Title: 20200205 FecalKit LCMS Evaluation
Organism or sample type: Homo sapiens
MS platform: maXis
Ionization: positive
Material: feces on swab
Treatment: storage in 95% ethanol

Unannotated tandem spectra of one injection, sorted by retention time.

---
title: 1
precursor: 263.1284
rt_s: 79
mz_array: [86.0673, 110.0501, 113.0376, 127.0112, 132.0017, 144.0309, 147.0871, 150.0353, 155.8408, 169.0704, 172.0546, 182.0700, 211.0350, 219.0593, 219.0942, 220.0993, 225.1124, 231.0724, 237.1100, 246.0809, 247.0682, 263.1266]
intensity_array: [232, 240, 155, 130, 124, 158, 178, 249, 136, 138, 127, 133, 130, 153, 164, 232, 153, 127, 167, 206, 150, 1000]

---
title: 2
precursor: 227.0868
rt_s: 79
mz_array: [86.0654, 116.0449, 126.0307, 137.0375, 140.0470, 149.0713, 156.0485, 165.0103, 180.0487, 181.1252, 183.0485, 208.0570, 208.0886, 209.0645, 209.1384, 210.0599, 210.0926, 211.0634, 216.0975, 221.0574, 225.0592, 227.0878]
intensity_array: [165, 595, 714, 100, 104, 90, 144, 84, 129, 102, 184, 86, 213, 88, 86, 495, 161, 119, 88, 98, 86, 1000]

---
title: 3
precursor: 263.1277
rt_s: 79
mz_array: [82.0359, 86.0667, 101.0316, 136.0507, 140.9937, 147.0875, 150.0352, 159.0571, 166.1931, 177.9929, 186.0724, 202.0715, 207.1142, 213.0295, 218.0878, 220.0817, 221.1074, 231.0598, 244.0991, 246.0771, 254.0523, 263.1264]
intensity_array: [84, 608, 137, 90, 84, 125, 405, 88, 152, 84, 93, 90, 95, 84, 137, 106, 101, 119, 119, 159, 82, 1000]

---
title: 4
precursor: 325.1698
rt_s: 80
mz_array: [86.0675, 101.0335, 120.0526, 135.0292, 148.0511, 154.9552, 164.0498, 208.1220, 213.1072, 214.1191, 225.1075, 226.1116, 232.1420, 238.0473, 262.0616, 279.1071, 303.0268, 305.1066, 305.1484, 310.1084, 323.1367, 325.1665]
intensity_array: [215, 177, 121, 101, 132, 121, 157, 128, 271, 112, 534, 184, 184, 119, 105, 108, 117, 108, 117, 144, 267, 1000]

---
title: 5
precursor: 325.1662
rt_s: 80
mz_array: [120.0511, 125.0469, 157.0776, 158.0405, 159.0523, 164.0258, 165.0801, 189.0832, 211.1151, 213.1078, 223.1093, 225.1074, 234.1040, 235.0998, 241.0102, 242.8471, 278.0952, 306.1288, 308.0927, 323.0926, 323.1484, 325.1647]
intensity_array: [59, 52, 50, 46, 41, 66, 53, 46, 46, 108, 51, 356, 83, 43, 42, 45, 54, 57, 61, 44, 117, 1000]

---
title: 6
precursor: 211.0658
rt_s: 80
mz_array: [96.0161, 97.0180, 123.0146, 125.9658, 130.9789, 137.0623, 140.9345, 146.0171, 154.0387, 157.0863, 164.0486, 164.9824, 165.0419, 181.0670, 185.0533, 186.1075, 187.0937, 192.0825, 196.0425, 201.0270, 201.8472, 211.0660]
intensity_array: [268, 41, 40, 41, 43, 58, 44, 40, 139, 49, 85, 57, 57, 41, 50, 51, 55, 53, 74, 53, 42, 1000]

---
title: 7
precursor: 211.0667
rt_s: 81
mz_array: [83.0262, 96.0152, 97.9638, 107.0631, 110.0338, 112.0594, 120.0546, 128.0472, 146.0714, 154.0376, 157.0438, 175.1073, 176.9614, 178.0364, 188.0272, 190.0705, 191.9417, 194.0990, 195.1006, 196.0438, 200.0367, 211.0651]
intensity_array: [75, 155, 50, 63, 72, 75, 71, 76, 52, 149, 50, 88, 53, 63, 55, 54, 54, 54, 77, 68, 61, 1000]

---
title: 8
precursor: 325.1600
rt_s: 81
mz_array: [84.0508, 86.0667, 87.0274, 120.0554, 127.0170, 135.0211, 168.0795, 178.0639, 182.0448, 190.0761, 192.0589, 207.0971, 213.1056, 217.9429, 225.1096, 243.0434, 246.0880, 264.9735, 306.1808, 323.1133, 323.1696, 325.1634]
intensity_array: [58, 73, 57, 52, 76, 51, 55, 46, 71, 51, 47, 69, 172, 45, 259, 49, 64, 49, 46, 189, 58, 1000]

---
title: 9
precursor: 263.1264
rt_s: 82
mz_array: [84.0136, 86.0670, 120.0577, 136.0519, 148.0499, 150.0381, 152.0509, 165.0313, 165.0847, 188.0553, 201.0333, 204.0484, 219.0579, 224.0914, 231.0567, 244.1054, 246.0900, 247.0905, 251.0151, 258.7876, 261.1336, 263.1267]
intensity_array: [97, 481, 77, 121, 90, 71, 71, 87, 97, 86, 119, 68, 97, 70, 168, 86, 194, 86, 81, 72, 90, 1000]

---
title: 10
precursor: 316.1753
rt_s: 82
mz_array: [84.0505, 101.0320, 102.0271, 102.0843, 109.0402, 110.0467, 136.0526, 137.0732, 157.0774, 173.0726, 185.0735, 187.0532, 215.1230, 229.1371, 230.1431, 240.0865, 245.0655, 262.0942, 286.9829, 299.0592, 314.1084, 314.2030]
intensity_array: [509, 385, 245, 231, 226, 423, 365, 269, 712, 240, 678, 260, 1000, 500, 668, 308, 231, 236, 264, 274, 543, 682]

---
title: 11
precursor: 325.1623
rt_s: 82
mz_array: [84.0303, 86.0642, 125.0474, 129.0780, 136.0886, 160.0625, 164.0543, 166.0600, 170.0289, 174.0950, 188.0754, 207.0927, 213.1053, 218.0791, 225.1069, 238.1165, 282.1670, 297.1088, 323.0949, 323.1292, 323.1589, 325.1654]
intensity_array: [47, 55, 201, 64, 45, 48, 48, 47, 45, 43, 86, 107, 91, 47, 697, 48, 51, 52, 102, 62, 78, 1000]

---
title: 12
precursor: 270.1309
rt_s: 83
mz_array: [82.0317, 84.0130, 96.0154, 124.0481, 126.0132, 126.0291, 137.0745, 152.0552, 160.0570, 167.0646, 175.0661, 181.0913, 193.1058, 195.0090, 226.0583, 226.1016, 235.0992, 243.0685, 248.1452, 251.1249, 263.0938, 270.1323]
intensity_array: [181, 161, 235, 154, 151, 168, 175, 292, 158, 164, 178, 154, 161, 178, 168, 154, 164, 158, 161, 198, 164, 1000]

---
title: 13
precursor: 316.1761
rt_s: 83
mz_array: [86.0672, 114.0381, 138.0573, 144.0837, 157.0773, 163.0611, 173.1107, 185.0730, 197.1125, 212.1376, 215.1226, 227.1208, 229.1365, 254.1046, 297.1059, 297.1426, 298.1210, 300.0902, 314.1258, 314.1761, 314.2008, 316.1787]
intensity_array: [207, 193, 162, 167, 431, 171, 233, 664, 267, 162, 431, 164, 721, 157, 150, 152, 190, 171, 391, 195, 255, 1000]

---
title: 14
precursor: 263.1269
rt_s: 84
mz_array: [84.0503, 84.9291, 85.9656, 86.0672, 114.0337, 115.0278, 133.0087, 136.0529, 147.0744, 150.0364, 158.0372, 162.0565, 164.0542, 175.0717, 201.1165, 202.0670, 202.1070, 231.0628, 243.0704, 246.0872, 249.0694, 263.1281]
intensity_array: [116, 123, 89, 600, 89, 91, 121, 140, 101, 118, 104, 89, 165, 118, 93, 125, 95, 294, 89, 161, 95, 1000]

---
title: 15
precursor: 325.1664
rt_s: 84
mz_array: [84.0508, 86.0653, 120.0540, 125.0454, 126.0498, 139.0674, 165.1213, 205.0984, 210.0906, 211.1258, 225.1069, 226.1119, 278.1288, 280.1470, 281.1194, 291.0604, 304.0913, 305.1349, 307.1716, 323.1126, 323.1570, 325.1667]
intensity_array: [47, 37, 50, 107, 50, 38, 35, 47, 85, 46, 292, 38, 50, 38, 48, 43, 41, 60, 43, 53, 135, 1000]

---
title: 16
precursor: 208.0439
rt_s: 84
mz_array: [86.0661, 96.0209, 119.0603, 120.0539, 121.0028, 123.0179, 125.0815, 136.0511, 144.0224, 147.0625, 147.0816, 152.0539, 162.0338, 166.0281, 174.9577, 180.9863, 184.0334, 188.9996, 190.0300, 191.0013, 199.9907, 208.0416]
intensity_array: [97, 47, 66, 80, 57, 83, 49, 89, 52, 47, 47, 54, 1000, 48, 49, 55, 57, 53, 82, 67, 56, 762]

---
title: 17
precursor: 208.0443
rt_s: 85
mz_array: [86.0659, 94.0345, 110.9426, 116.0244, 120.0545, 122.0652, 134.0353, 136.0512, 143.9774, 144.0200, 145.0536, 147.0265, 147.0703, 160.9984, 161.0487, 162.0344, 163.0360, 163.0650, 175.0409, 190.0353, 199.1049, 208.0441]
intensity_array: [30, 20, 22, 56, 42, 30, 25, 21, 24, 104, 25, 44, 40, 30, 21, 978, 127, 34, 27, 43, 27, 1000]

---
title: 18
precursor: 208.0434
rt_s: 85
mz_array: [116.0236, 136.0509, 143.9756, 144.0225, 147.0730, 148.0190, 162.0345, 163.0379, 164.0477, 191.1212, 208.0443]
intensity_array: [46, 26, 29, 133, 26, 22, 1000, 129, 26, 23, 986]

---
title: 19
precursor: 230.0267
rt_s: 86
mz_array: [114.0396, 116.0449, 120.0557, 129.0771, 136.0543, 138.9868, 142.0387, 143.0509, 150.9801, 168.0261, 169.0548, 174.8793, 183.0693, 188.0503, 190.9529, 194.0287, 203.0041, 213.0765, 215.0744, 217.0746, 228.1061, 230.0280]
intensity_array: [249, 430, 96, 130, 109, 136, 102, 102, 102, 117, 166, 117, 130, 130, 100, 98, 130, 130, 134, 104, 121, 1000]

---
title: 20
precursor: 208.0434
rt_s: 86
mz_array: [116.0232, 134.0362, 144.0221, 162.0340, 163.0382, 208.0434]
intensity_array: [23, 33, 107, 1000, 69, 777]

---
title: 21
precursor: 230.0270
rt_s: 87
mz_array: [84.0480, 86.0673, 107.0483, 108.9847, 116.0456, 121.0408, 126.9993, 135.0524, 139.0520, 144.0614, 154.0052, 164.8826, 166.0646, 183.0476, 184.0554, 184.1126, 186.0640, 195.0053, 202.9997, 213.0285, 223.1069, 230.0265]
intensity_array: [57, 226, 33, 36, 66, 58, 37, 32, 63, 35, 35, 32, 71, 55, 38, 52, 41, 33, 60, 37, 37, 1000]

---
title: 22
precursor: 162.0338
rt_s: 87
mz_array: [83.0214, 91.0232, 116.0217, 118.9523, 119.0602, 119.9669, 120.9405, 120.9937, 121.0563, 127.9515, 127.9847, 130.0466, 134.0344, 139.0093, 139.9566, 144.0278, 145.0800, 145.9960, 148.0090, 149.0182, 152.9641, 162.0336]
intensity_array: [29, 37, 75, 44, 38, 48, 46, 43, 39, 31, 58, 40, 35, 83, 46, 136, 33, 30, 42, 35, 32, 1000]

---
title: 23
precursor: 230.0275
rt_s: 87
mz_array: [84.0518, 86.0647, 100.0137, 116.0451, 118.0589, 121.0041, 129.0788, 130.0608, 135.0812, 141.9355, 147.0903, 167.0507, 184.9916, 186.1292, 189.0646, 192.1209, 202.0716, 203.0071, 204.0251, 212.0814, 219.0488, 230.0268]
intensity_array: [87, 50, 30, 34, 58, 29, 89, 40, 30, 38, 41, 62, 67, 32, 40, 29, 47, 60, 34, 72, 35, 1000]

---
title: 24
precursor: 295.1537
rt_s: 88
mz_array: [86.0664, 91.0227, 114.0335, 120.0542, 132.0775, 136.0519, 137.0533, 139.0116, 147.0899, 159.0710, 166.0660, 167.0666, 180.0586, 181.0293, 182.0554, 184.0215, 208.0382, 250.1058, 279.1277, 293.1095, 293.1441, 295.1533]
intensity_array: [156, 37, 34, 62, 35, 1000, 104, 42, 29, 33, 88, 37, 29, 38, 38, 29, 30, 35, 51, 30, 45, 335]

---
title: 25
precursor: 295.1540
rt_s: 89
mz_array: [86.0671, 119.0250, 120.0524, 121.0387, 121.0536, 132.0757, 136.0523, 137.0557, 147.0238, 151.0534, 161.0911, 166.0697, 181.0300, 194.0619, 233.1126, 277.0999, 278.1204, 293.1028, 293.1362, 295.1552]
intensity_array: [100, 72, 43, 32, 32, 20, 1000, 53, 24, 20, 24, 85, 31, 28, 26, 24, 44, 45, 92, 317]

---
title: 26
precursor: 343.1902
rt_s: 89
mz_array: [86.0684, 155.0578, 160.9868, 161.0390, 174.0934, 184.0899, 200.1231, 203.0549, 204.0433, 212.0883, 216.0824, 229.1010, 229.1393, 247.0928, 267.1234, 281.1384, 309.1328, 316.6705, 326.1601, 341.1170, 341.1743, 343.1860]
intensity_array: [259, 268, 185, 155, 167, 182, 229, 235, 164, 443, 196, 173, 676, 188, 369, 196, 375, 155, 485, 196, 322, 1000]

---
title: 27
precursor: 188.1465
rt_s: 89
mz_array: [84.9279, 101.0352, 101.9130, 109.0364, 115.0277, 121.0066, 128.9245, 129.0630, 135.9221, 136.9999, 137.9371, 144.0198, 145.9160, 159.0731, 162.0339, 167.0301, 168.9579, 170.0381, 175.0772, 177.1166, 181.9343, 188.1473]
intensity_array: [60, 90, 85, 70, 73, 83, 147, 70, 154, 81, 85, 79, 81, 73, 77, 109, 70, 328, 81, 109, 92, 1000]

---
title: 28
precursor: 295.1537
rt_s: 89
mz_array: [81.0028, 86.0673, 119.0232, 120.0571, 121.0392, 132.0809, 136.0521, 137.0549, 162.0353, 163.0165, 165.1137, 166.0391, 166.0645, 167.1016, 181.0285, 211.0917, 249.1478, 260.0896, 278.1263, 279.1159, 293.1373, 295.1541]
intensity_array: [27, 113, 34, 59, 40, 26, 1000, 68, 32, 26, 27, 35, 134, 25, 28, 28, 45, 52, 53, 24, 91, 438]

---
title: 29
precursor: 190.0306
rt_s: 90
mz_array: [84.9304, 86.0662, 91.9717, 100.0510, 101.0343, 110.9502, 116.0260, 123.0130, 124.9981, 130.9774, 131.0639, 144.0180, 146.0355, 148.8864, 150.0034, 152.0640, 162.0328, 163.0424, 164.0457, 166.0189, 168.0358, 175.0320]
intensity_array: [126, 78, 100, 88, 114, 81, 95, 97, 81, 118, 88, 126, 92, 88, 83, 107, 1000, 107, 145, 109, 81, 107]

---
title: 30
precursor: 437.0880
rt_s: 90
mz_array: [129.0847, 159.0573, 162.0326, 166.0373, 174.0013, 208.0464, 222.0951, 229.8487, 230.0255, 231.0276, 240.1229, 245.9935, 261.0948, 271.1319, 279.1074, 317.1057, 360.0981, 360.1441, 364.0846, 364.1829, 435.1396, 435.2153]
intensity_array: [62, 112, 95, 62, 63, 107, 63, 82, 1000, 166, 70, 134, 67, 64, 63, 66, 59, 62, 60, 58, 66, 91]

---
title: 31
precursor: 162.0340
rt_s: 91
mz_array: [106.0389, 116.0239, 117.0278, 127.8567, 133.0272, 134.0354, 139.0039, 144.0218, 145.0280, 148.0112, 149.9991, 153.0012, 162.0339]
intensity_array: [9, 106, 12, 5, 6, 35, 14, 128, 17, 7, 7, 5, 1000]

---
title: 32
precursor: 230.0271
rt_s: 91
mz_array: [86.0655, 111.0178, 114.0392, 116.0441, 125.0411, 126.9904, 130.0251, 131.0473, 137.0025, 144.0686, 145.9277, 147.9086, 157.1065, 167.0742, 186.0085, 188.0556, 188.0868, 193.7974, 206.0385, 211.0805, 211.1231, 230.0270]
intensity_array: [12, 12, 47, 21, 6, 8, 6, 8, 6, 6, 6, 6, 5, 6, 7, 8, 5, 5, 6, 6, 6, 1000]

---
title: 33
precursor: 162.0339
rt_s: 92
mz_array: [116.0234, 117.0289, 134.0350, 135.0355, 139.0069, 144.0228, 145.0251, 150.0449, 153.0042, 162.0342]
intensity_array: [132, 19, 55, 17, 7, 166, 14, 6, 6, 1000]

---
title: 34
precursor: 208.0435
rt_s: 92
mz_array: [116.0234, 134.0366, 144.0217, 162.0340, 163.0374, 190.0316, 208.0437]
intensity_array: [21, 24, 74, 1000, 84, 239, 280]

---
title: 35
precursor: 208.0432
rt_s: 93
mz_array: [116.0233, 134.0360, 144.0217, 162.0339, 163.0376, 190.0314, 191.0340, 208.0437]
intensity_array: [27, 34, 72, 1000, 84, 257, 25, 276]

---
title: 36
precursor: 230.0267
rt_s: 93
mz_array: [84.0510, 85.0571, 114.0429, 116.0436, 138.0422, 144.0747, 162.0329, 163.0203, 165.0869, 168.0594, 174.0100, 186.0962, 188.0501, 190.0498, 197.1171, 197.9664, 200.0659, 211.1039, 212.0318, 219.0245, 220.0930, 230.0272]
intensity_array: [18, 6, 25, 12, 15, 7, 8, 6, 8, 7, 7, 6, 15, 6, 7, 6, 6, 6, 7, 6, 6, 1000]

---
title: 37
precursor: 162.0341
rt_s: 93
mz_array: [116.0234, 117.0282, 121.9992, 134.0362, 139.0031, 144.0217, 145.0238, 162.0337]
intensity_array: [89, 5, 6, 69, 5, 157, 14, 1000]

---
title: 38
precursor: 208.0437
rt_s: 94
mz_array: [116.0240, 134.0361, 144.0219, 162.0340, 163.0373, 190.0319, 208.0440]
intensity_array: [29, 23, 82, 1000, 75, 233, 265]

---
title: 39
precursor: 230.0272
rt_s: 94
mz_array: [86.0663, 114.0399, 116.0415, 134.0738, 135.0570, 137.0358, 138.9389, 144.0569, 144.0823, 145.0508, 149.0400, 151.0936, 160.0337, 163.0376, 165.0544, 186.0685, 188.0521, 197.1181, 198.7625, 212.0922, 213.0215, 230.0279]
intensity_array: [21, 22, 8, 5, 6, 7, 6, 6, 10, 6, 7, 7, 6, 6, 5, 6, 11, 5, 5, 6, 7, 1000]

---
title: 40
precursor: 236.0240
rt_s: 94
mz_array: [84.0510, 86.0653, 87.0696, 123.0658, 149.0504, 151.0949, 162.0351, 163.0354, 164.0374, 164.0516, 174.0013, 175.0550, 180.0443, 199.9868, 201.9993, 208.0407, 213.1115, 220.0128, 224.0789, 226.9882, 227.0161, 236.0232]
intensity_array: [68, 126, 68, 68, 103, 74, 1000, 143, 74, 74, 232, 102, 82, 149, 165, 320, 74, 118, 90, 79, 126, 548]

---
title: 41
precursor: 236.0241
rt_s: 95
mz_array: [101.0330, 120.0526, 134.0332, 136.0462, 144.0205, 145.0248, 152.0518, 160.0564, 162.0347, 163.0399, 166.0404, 172.0564, 174.0020, 183.9865, 184.9950, 190.0349, 200.9813, 201.9996, 211.9981, 220.0158, 221.9694, 236.0219]
intensity_array: [83, 53, 103, 58, 121, 53, 58, 68, 735, 57, 57, 63, 129, 169, 64, 61, 52, 157, 78, 137, 76, 1000]

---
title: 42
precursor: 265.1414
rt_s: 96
mz_array: [84.0481, 103.0266, 104.0225, 111.0179, 118.0615, 120.0553, 121.0608, 130.0266, 146.0384, 166.1025, 183.9865, 192.0107, 198.0092, 199.9865, 204.0500, 207.0880, 218.0662, 219.1312, 234.9333, 245.9935, 248.1236, 265.1410]
intensity_array: [26, 60, 38, 24, 47, 1000, 40, 38, 21, 21, 21, 27, 21, 26, 70, 24, 21, 57, 26, 107, 26, 524]

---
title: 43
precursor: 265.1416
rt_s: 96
mz_array: [96.0135, 103.0257, 104.0238, 118.0615, 120.0554, 121.0594, 122.0618, 165.0826, 170.0741, 174.0002, 196.0555, 204.0500, 219.1336, 234.1172, 245.9904, 246.0730, 247.0724, 265.1417]
intensity_array: [22, 21, 43, 45, 1000, 67, 22, 23, 22, 39, 22, 44, 80, 24, 44, 21, 29, 369]

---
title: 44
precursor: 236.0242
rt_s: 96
mz_array: [134.0367, 162.0341, 163.0334, 171.9851, 175.0044, 176.0520, 189.0984, 190.0096, 190.0318, 192.0156, 199.9843, 201.9990, 207.0063, 208.0420, 210.0258, 214.0778, 220.0092, 221.0083, 225.0276, 225.9992, 227.0179, 236.0236]
intensity_array: [54, 1000, 61, 68, 49, 87, 55, 61, 60, 61, 64, 195, 49, 127, 107, 50, 117, 105, 59, 124, 77, 812]

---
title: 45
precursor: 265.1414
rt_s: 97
mz_array: [117.0429, 118.0618, 120.0554, 121.0589, 150.0770, 199.9855, 202.0027, 204.0491, 217.9989, 219.1293, 220.1338, 245.9921, 265.1414]
intensity_array: [20, 62, 1000, 115, 22, 20, 26, 41, 21, 30, 35, 31, 419]

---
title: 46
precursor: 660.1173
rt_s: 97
mz_array: [162.0347, 174.0007, 183.9888, 192.0174, 199.9840, 201.9991, 208.0459, 245.9925, 252.0151, 264.0054, 265.0136, 282.0179, 320.0344, 352.0362, 374.0670, 377.1733, 450.0851, 453.0563, 454.0577, 455.0821, 471.0693, 658.3157]
intensity_array: [55, 78, 55, 43, 97, 227, 54, 615, 68, 300, 61, 178, 32, 54, 31, 30, 32, 1000, 351, 32, 107, 30]

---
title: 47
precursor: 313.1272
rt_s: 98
mz_array: [116.0483, 134.0719, 192.0847, 199.1606, 208.0805, 211.1014, 218.0649, 232.0880, 235.0913, 236.0771, 237.0787, 251.0996, 253.1028, 254.1111, 260.0762, 277.1029, 278.0913, 279.1011, 295.1162, 296.1086, 311.1018, 311.1556]
intensity_array: [261, 254, 270, 167, 560, 167, 261, 255, 298, 959, 188, 179, 920, 277, 878, 259, 1000, 161, 223, 285, 190, 356]

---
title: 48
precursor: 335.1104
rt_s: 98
mz_array: [84.0503, 143.0435, 153.0751, 162.0347, 174.0002, 188.0504, 201.9992, 208.0762, 231.0932, 235.0915, 245.9927, 258.1100, 264.0016, 275.0859, 276.1179, 282.0185, 287.0802, 290.1650, 318.1285, 333.1325, 333.1592, 335.1114]
intensity_array: [152, 112, 117, 164, 119, 242, 230, 121, 126, 171, 297, 152, 740, 190, 126, 316, 134, 115, 190, 216, 208, 1000]

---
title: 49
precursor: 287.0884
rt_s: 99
mz_array: [82.0349, 109.0429, 132.0487, 143.1060, 151.0252, 175.0137, 176.0723, 178.0761, 187.0871, 201.9987, 240.0562, 245.9980, 260.1070, 264.0174, 270.0647, 271.1507, 272.0853, 273.0103, 273.0829, 282.0205, 285.1478, 287.0861]
intensity_array: [194, 179, 128, 154, 181, 149, 149, 131, 270, 421, 156, 227, 166, 262, 197, 128, 141, 348, 234, 270, 305, 1000]

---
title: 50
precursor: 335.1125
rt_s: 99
mz_array: [84.0133, 84.0501, 129.0835, 142.0604, 162.0333, 189.9980, 201.1033, 202.1074, 208.0428, 217.1125, 220.0305, 226.1080, 245.9944, 246.9911, 264.0034, 274.0330, 274.1178, 276.1249, 282.0168, 306.0470, 333.1574, 335.1129]
intensity_array: [132, 107, 117, 132, 175, 108, 117, 132, 164, 127, 127, 102, 390, 120, 295, 130, 103, 120, 168, 105, 164, 1000]

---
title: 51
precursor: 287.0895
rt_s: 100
mz_array: [84.0522, 86.0670, 114.0399, 116.0453, 127.0145, 127.0649, 128.0485, 129.0776, 152.0349, 176.0689, 199.0283, 212.0535, 230.0715, 240.1203, 243.0672, 254.1071, 258.0623, 269.0788, 270.0860, 282.0111, 285.1437, 287.0875]
intensity_array: [116, 200, 73, 68, 87, 138, 88, 70, 82, 64, 65, 70, 70, 60, 69, 90, 63, 86, 62, 97, 404, 1000]

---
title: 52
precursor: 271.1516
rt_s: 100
mz_array: [84.0509, 114.0389, 129.0774, 144.0750, 154.0654, 162.0358, 170.0574, 185.0491, 185.0793, 190.0073, 197.0615, 208.0146, 209.0423, 226.0272, 230.0252, 231.0298, 252.1174, 254.0055, 254.1258, 262.1204, 262.9842, 271.1521]
intensity_array: [91, 60, 88, 50, 77, 44, 59, 52, 52, 86, 71, 56, 40, 91, 67, 44, 42, 43, 43, 46, 46, 1000]

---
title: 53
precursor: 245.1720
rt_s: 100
mz_array: [84.0497, 86.0666, 120.0587, 129.0788, 130.0394, 130.0607, 131.0241, 147.0937, 162.0355, 170.0702, 180.0436, 185.1096, 202.0064, 213.1225, 214.0709, 220.1014, 227.0682, 228.0483, 228.1006, 229.0865, 236.0233, 245.1722]
intensity_array: [179, 1000, 62, 91, 74, 70, 117, 69, 206, 75, 73, 65, 70, 69, 67, 69, 77, 77, 62, 104, 172, 246]

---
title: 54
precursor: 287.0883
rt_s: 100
mz_array: [86.0662, 126.0344, 127.0130, 129.0770, 144.0281, 151.0255, 157.0418, 178.0714, 196.0608, 208.0772, 212.0509, 214.0738, 230.0639, 238.0223, 245.0673, 245.9932, 258.0557, 270.0570, 272.0797, 273.0810, 285.1434, 287.0887]
intensity_array: [215, 98, 112, 101, 101, 128, 98, 158, 146, 158, 96, 121, 133, 114, 130, 169, 139, 98, 100, 110, 564, 1000]

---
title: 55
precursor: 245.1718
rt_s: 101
mz_array: [84.0490, 86.0670, 96.0111, 119.0569, 121.9627, 130.0665, 132.0744, 149.0961, 160.0217, 162.0365, 164.0179, 168.0292, 173.0776, 177.9690, 188.0929, 221.0601, 223.0788, 226.0328, 226.1016, 228.0974, 236.1803, 245.1717]
intensity_array: [51, 1000, 45, 44, 41, 77, 61, 56, 64, 99, 41, 43, 43, 57, 48, 46, 47, 50, 44, 42, 44, 398]

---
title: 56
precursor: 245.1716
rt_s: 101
mz_array: [84.0456, 86.0669, 87.0707, 124.0601, 129.0797, 132.0780, 135.9641, 147.0865, 149.0390, 149.9303, 156.0648, 160.0066, 166.0762, 173.1091, 185.0581, 199.1642, 209.9827, 214.0669, 218.0312, 226.0890, 229.0934, 245.1724]
intensity_array: [53, 1000, 80, 39, 28, 99, 29, 42, 43, 23, 35, 27, 27, 44, 24, 24, 27, 30, 28, 32, 25, 398]

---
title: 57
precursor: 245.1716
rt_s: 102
mz_array: [84.0513, 86.0665, 87.0716, 129.0761, 130.0620, 132.0783, 136.0500, 147.0883, 149.0835, 192.0163, 199.1636, 208.0153, 209.9877, 214.0670, 229.1020, 245.1713]
intensity_array: [53, 1000, 55, 34, 29, 99, 23, 23, 31, 26, 74, 24, 26, 32, 30, 430]

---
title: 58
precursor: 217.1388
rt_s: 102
mz_array: [86.0671, 87.0705, 126.0634, 130.0632, 130.9761, 135.0552, 144.0577, 146.0150, 155.0181, 157.0117, 160.0791, 164.0667, 168.0383, 170.1000, 171.1010, 185.0607, 187.0906, 188.9958, 193.0112, 195.0476, 198.0921, 217.1388]
intensity_array: [1000, 155, 98, 79, 60, 100, 395, 186, 85, 73, 64, 67, 71, 206, 109, 60, 67, 68, 92, 60, 134, 304]

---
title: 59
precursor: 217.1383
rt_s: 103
mz_array: [86.0662, 87.0701, 124.0192, 126.0673, 137.0861, 142.0562, 144.0578, 156.0457, 164.0264, 166.0051, 170.0985, 171.1013, 171.9852, 173.0885, 174.0688, 176.1060, 189.0355, 194.0878, 198.0987, 204.0520, 214.0416, 217.1388]
intensity_array: [1000, 54, 56, 115, 58, 46, 173, 47, 63, 51, 146, 53, 42, 54, 42, 74, 45, 48, 57, 43, 40, 181]

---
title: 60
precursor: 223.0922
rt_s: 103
mz_array: [95.0218, 120.9940, 123.0302, 130.0603, 139.0029, 142.0668, 148.0524, 149.0464, 150.0696, 158.9589, 167.9763, 178.0663, 179.0687, 180.0828, 184.0775, 185.9713, 199.1112, 205.0624, 205.0819, 206.0477, 206.0985, 223.0910]
intensity_array: [56, 43, 62, 42, 42, 54, 66, 49, 84, 44, 50, 69, 44, 118, 61, 59, 51, 42, 60, 49, 110, 1000]
